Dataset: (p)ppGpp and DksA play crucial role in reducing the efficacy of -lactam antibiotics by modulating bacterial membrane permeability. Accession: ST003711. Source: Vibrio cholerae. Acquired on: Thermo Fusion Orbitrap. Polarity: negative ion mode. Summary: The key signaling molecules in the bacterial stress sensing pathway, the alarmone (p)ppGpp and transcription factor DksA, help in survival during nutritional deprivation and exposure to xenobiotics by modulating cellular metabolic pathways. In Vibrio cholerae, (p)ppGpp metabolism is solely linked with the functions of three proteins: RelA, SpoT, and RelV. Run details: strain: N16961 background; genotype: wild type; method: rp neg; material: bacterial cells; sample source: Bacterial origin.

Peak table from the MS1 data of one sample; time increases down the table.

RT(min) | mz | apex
12.32 | 458.868 | 5.9e3
12.32 | 605.888 | 5.9e3
12.32 | 145.950 | 5.2e3
12.35 | 401.926 | 1.9e4
12.35 | 204.957 | 1.2e4
12.35 | 136.863 | 8.4e3
12.35 | 666.842 | 7.4e3
12.35 | 201.932 | 7.1e3
12.35 | 91.235 | 5.7e3
12.35 | 136.983 | 4.9e3
12.35 | 330.921 | 4.4e3
12.35 | 672.860 | 3.0e3
12.38 | 280.938 | 1.5e4
12.38 | 114.990 | 8.1e3
12.38 | 222.950 | 4.1e3
12.38 | 231.956 | 3.5e3
12.38 | 447.919 | 3.4e3
12.38 | 547.957 | 3.2e3
12.38 | 184.916 | 2.7e3
12.41 | 140.986 | 1.7e4
12.41 | 112.999 | 1.1e4
12.41 | 202.961 | 6.2e3
12.41 | 298.944 | 5.1e3
12.41 | 388.913 | 3.7e3
12.41 | 362.875 | 3.5e3
12.44 | 184.950 | 8.3e3
12.44 | 130.957 | 5.4e3
12.44 | 734.830 | 4.3e3
12.44 | 444.891 | 3.8e3
12.44 | 254.927 | 3.4e3
12.44 | 282.937 | 3.3e3
12.44 | 315.878 | 2.8e3
12.47 | 91.011 | 1.1e4
12.47 | 320.953 | 1.0e4
12.47 | 172.958 | 5.7e3
12.47 | 126.979 | 4.1e3
12.47 | 146.944 | 4.1e3
12.47 | 155.071 | 3.4e3
12.47 | 179.035 | 3.4e3
12.47 | 370.936 | 2.8e3
12.50 | 91.235 | 5.2e3
12.50 | 143.935 | 3.9e3
12.50 | 160.844 | 3.4e3
12.50 | 426.849 | 3.3e3
12.50 | 232.945 | 3.0e3
12.53 | 91.014 | 1.7e4
12.53 | 447.910 | 4.0e3
12.53 | 146.988 | 3.3e3
12.56 | 172.941 | 4.1e3
12.59 | 270.971 | 2.5e4
12.59 | 379.922 | 4.4e3
12.59 | 132.030 | 4.2e3
12.59 | 511.853 | 3.5e3
12.59 | 123.028 | 3.1e3
12.62 | 242.976 | 1.4e4
12.62 | 537.901 | 8.2e3
12.62 | 391.915 | 4.6e3
12.62 | 346.056 | 3.2e3
12.62 | 143.108 | 2.9e3
12.65 | 177.040 | 3.5e3
12.70 | 124.040 | 3.7e3
12.70 | 152.925 | 3.2e3
12.70 | 104.035 | 3.1e3
12.70 | 512.878 | 2.9e3
12.73 | 392.930 | 3.3e3
12.73 | 365.889 | 2.5e3
12.76 | 90.993 | 1.7e4
12.76 | 90.996 | 8.6e3
12.76 | 164.998 | 7.5e3
12.76 | 396.891 | 4.1e3
12.76 | 367.907 | 3.8e3
12.76 | 135.031 | 3.1e3
12.76 | 250.145 | 2.5e3
12.79 | 177.957 | 1.1e4
12.79 | 90.774 | 4.7e3
12.79 | 176.952 | 2.7e3
12.82 | 314.914 | 6.5e3
12.82 | 324.881 | 2.9e3
12.82 | 403.907 | 2.8e3
12.82 | 447.919 | 2.2e3
12.85 | 134.047 | 3.5e4
12.85 | 222.985 | 4.1e3
12.85 | 348.928 | 4.0e3
12.85 | 209.919 | 3.9e3
12.85 | 209.949 | 3.5e3
12.85 | 203.886 | 3.4e3
12.85 | 365.884 | 3.2e3
12.85 | 179.056 | 2.6e3
12.88 | 189.858 | 3.1e4
12.88 | 169.834 | 8.9e3
12.88 | 414.912 | 8.4e3
12.88 | 114.990 | 8.2e3
12.88 | 236.937 | 5.2e3
12.88 | 364.935 | 4.8e3
12.88 | 140.954 | 3.8e3
12.88 | 181.072 | 3.6e3
12.91 | 196.944 | 1.7e4
12.91 | 258.952 | 7.4e3
12.91 | 146.046 | 3.8e3
12.91 | 314.953 | 3.3e3
12.91 | 412.899 | 3.3e3
12.91 | 420.841 | 2.9e3
12.91 | 592.836 | 2.7e3
12.94 | 595.664 | 1.6e4
12.94 | 356.920 | 8.6e3
12.94 | 410.935 | 6.0e3
12.94 | 91.015 | 5.8e3
12.94 | 173.550 | 5.4e3
12.94 | 334.940 | 5.2e3
12.94 | 292.958 | 4.9e3
12.94 | 171.832 | 4.1e3
12.94 | 126.019 | 3.6e3
12.94 | 376.904 | 3.1e3
12.97 | 170.946 | 5.1e3
12.97 | 482.900 | 4.7e3
12.97 | 218.934 | 2.8e3
13.00 | 90.993 | 1.3e4
13.00 | 201.113 | 3.8e3
13.00 | 395.865 | 3.4e3
13.00 | 92.010 | 2.8e3
13.03 | 114.990 | 6.8e3
13.03 | 524.627 | 4.3e3
13.03 | 220.147 | 3.5e3
13.03 | 392.868 | 3.5e3
13.03 | 377.006 | 3.4e3
13.03 | 185.118 | 2.8e3
13.06 | 103.040 | 9.6e3
13.06 | 106.993 | 5.6e3
13.06 | 365.889 | 4.1e3
13.06 | 392.930 | 3.6e3
13.06 | 209.004 | 3.2e3
13.06 | 208.941 | 3.1e3
13.06 | 123.020 | 2.5e3
13.09 | 91.235 | 5.8e3
13.09 | 279.857 | 5.0e3
13.09 | 266.952 | 4.7e3
13.09 | 440.912 | 4.4e3
13.09 | 187.934 | 3.9e3
13.09 | 380.900 | 2.7e3
13.12 | 361.872 | 3.6e3
13.12 | 442.913 | 3.2e3
13.15 | 128.959 | 3.0e4
13.15 | 90.994 | 1.4e4
13.15 | 286.919 | 3.9e3
13.15 | 113.000 | 3.6e3
13.15 | 245.950 | 3.6e3
13.15 | 222.985 | 3.5e3
13.18 | 229.960 | 4.9e3
13.18 | 200.965 | 4.5e3
13.18 | 244.986 | 3.3e3
13.18 | 191.020 | 3.3e3
13.24 | 314.953 | 4.3e3
13.24 | 139.040 | 3.5e3
13.24 | 217.850 | 3.1e3
13.24 | 317.952 | 2.8e3
13.24 | 112.040 | 2.7e3
13.24 | 137.899 | 2.7e3
13.27 | 90.992 | 1.4e4
13.27 | 382.551 | 5.3e3
13.27 | 280.939 | 4.1e3
13.27 | 202.961 | 2.6e3
13.27 | 650.869 | 2.5e3
13.30 | 278.903 | 7.0e3
13.30 | 166.833 | 5.0e3
13.30 | 524.850 | 4.9e3
13.30 | 401.853 | 4.1e3
13.33 | 134.047 | 3.4e4
13.33 | 232.935 | 3.7e3
13.33 | 179.035 | 3.4e3
13.33 | 249.905 | 3.0e3
13.33 | 147.940 | 2.7e3
13.36 | 145.050 | 1.3e4
13.36 | 126.031 | 2.4e3
13.39 | 365.884 | 5.1e3
13.39 | 269.845 | 4.5e3
13.39 | 238.937 | 3.7e3
13.39 | 412.899 | 3.6e3
13.39 | 340.900 | 3.4e3
13.39 | 459.876 | 3.2e3
13.39 | 317.893 | 3.0e3
13.39 | 169.087 | 2.2e3
13.42 | 91.235 | 6.7e3
13.42 | 95.025 | 3.2e3
13.42 | 307.896 | 2.9e3
13.42 | 140.035 | 2.7e3
13.45 | 91.014 | 1.7e4
13.45 | 598.854 | 4.0e3
13.45 | 174.829 | 3.6e3
13.45 | 234.912 | 3.4e3
13.45 | 158.046 | 3.3e3
13.48 | 101.024 | 3.4e4
13.48 | 117.019 | 3.2e4
13.48 | 102.019 | 2.9e4
13.48 | 402.995 | 4.1e3
13.48 | 145.942 | 3.8e3
13.48 | 482.900 | 3.4e3
13.48 | 364.896 | 3.2e3
13.51 | 354.946 | 4.2e3
13.51 | 391.915 | 3.7e3
13.51 | 187.934 | 3.3e3
13.51 | 440.890 | 3.1e3
13.51 | 453.868 | 2.8e3
13.51 | 292.958 | 2.6e3
13.51 | 284.925 | 2.5e3
13.54 | 365.849 | 3.4e3
13.54 | 228.903 | 2.8e3
13.54 | 504.865 | 2.6e3
13.57 | 232.945 | 3.9e3
13.57 | 140.954 | 3.8e3
13.57 | 243.899 | 3.7e3
13.57 | 536.884 | 2.7e3
13.59 | 112.999 | 1.7e4
13.59 | 196.944 | 1.2e4
13.59 | 361.872 | 3.6e3
13.59 | 204.925 | 3.4e3
13.59 | 298.887 | 3.1e3
13.59 | 218.932 | 3.0e3
13.59 | 605.889 | 2.8e3
13.59 | 387.115 | 2.7e3
13.59 | 255.233 | 2.3e3
13.59 | 262.912 | 1.9e3
13.62 | 114.990 | 6.6e3
13.62 | 242.888 | 3.6e3
13.62 | 244.986 | 3.4e3
13.62 | 151.040 | 3.2e3
13.62 | 330.899 | 2.8e3
13.62 | 156.066 | 2.3e3
13.65 | 90.994 | 9.4e3
13.65 | 138.907 | 3.4e3
13.65 | 578.870 | 3.3e3
13.65 | 237.908 | 3.1e3
13.68 | 430.929 | 3.1e3
13.68 | 204.957 | 2.8e3
13.71 | 226.909 | 2.9e3
13.71 | 254.917 | 2.8e3
13.74 | 117.019 | 3.5e4
13.74 | 170.945 | 4.9e3
13.74 | 214.953 | 2.4e3
13.77 | 116.035 | 2.8e4
